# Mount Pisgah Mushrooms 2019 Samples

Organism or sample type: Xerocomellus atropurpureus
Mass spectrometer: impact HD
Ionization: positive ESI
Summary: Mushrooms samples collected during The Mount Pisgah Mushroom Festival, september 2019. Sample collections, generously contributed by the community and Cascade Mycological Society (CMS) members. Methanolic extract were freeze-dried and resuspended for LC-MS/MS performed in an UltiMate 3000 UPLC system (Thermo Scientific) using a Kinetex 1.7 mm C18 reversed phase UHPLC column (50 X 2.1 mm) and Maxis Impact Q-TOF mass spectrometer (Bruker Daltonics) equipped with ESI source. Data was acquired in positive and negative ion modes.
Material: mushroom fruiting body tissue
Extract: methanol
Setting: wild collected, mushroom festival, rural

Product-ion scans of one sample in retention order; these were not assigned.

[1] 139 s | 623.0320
331.9447[9];
393.9618[15];
413.9706[13];
415.9664[10];
455.9839[16];
475.9895[18];
477.9843[28];
540.0041[78];
558.0136[28];
623.0328[100]

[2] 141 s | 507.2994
86.0324[49];
114.0306[37];
116.0466[11];
131.0585[100];
149.0704[28];
245.1347[9];
263.1472[50];
375.2158[8];
393.2256[12];
507.2980[58]

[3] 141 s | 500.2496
70.0355[33];
86.0683[34];
129.0791[79];
226.1383[79];
314.1215[32];
355.1882[32];
443.7055[100];
444.2067[45];
476.2331[32];
500.2512[29]

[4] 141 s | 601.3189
70.0360[13];
129.0787[60];
187.0879[14];
226.1389[97];
241.0659[11];
246.1675[16];
261.1007[18];
343.2236[86];
344.2265[26];
601.3169[100]

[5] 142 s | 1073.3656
117.0314[10];
197.0637[13];
219.0891[12];
261.0990[19];
279.1082[12];
337.1187[12];
375.1343[11];
453.1691[34];
471.1810[100];
472.1883[20]

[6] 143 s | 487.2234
86.0688[10];
130.0274[19];
147.0546[30];
201.1059[100];
229.1023[19];
248.1096[12];
296.1492[11];
345.1677[10];
424.2126[11];
442.2231[34]

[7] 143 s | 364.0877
110.0442[3];
129.0784[3];
259.0006[3];
261.0189[100];
262.0228[12];
263.0139[5];
277.0161[5];
286.9994[9];
305.0097[5];
320.0966[11]

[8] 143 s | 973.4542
229.1035[2];
296.1490[4];
345.1694[4];
442.2240[100];
443.2257[25];
444.2282[4];
529.2574[5];
611.2687[2];
827.3849[2];
973.4553[13]

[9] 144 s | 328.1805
70.0362[22];
84.0531[49];
86.0683[23];
110.0461[27];
116.0462[43];
129.0793[100];
186.1045[33];
199.0885[19];
226.1019[22];
227.0860[22]

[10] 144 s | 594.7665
127.0631[72];
155.0616[37];
159.0708[52];
188.0526[50];
205.0784[39];
212.0865[28];
240.1193[28];
313.1422[24];
319.1260[21];
594.7656[100]

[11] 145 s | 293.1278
84.0541[4];
103.0283[8];
105.0445[100];
106.0485[7];
110.0450[6];
129.0804[5];
144.0594[16];
162.0341[4];
189.0600[17];
293.1259[34]

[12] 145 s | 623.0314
331.9427[8];
393.9641[14];
413.9731[9];
415.9651[8];
455.9828[11];
475.9903[14];
477.9858[24];
540.0048[74];
558.0139[20];
623.0317[100]
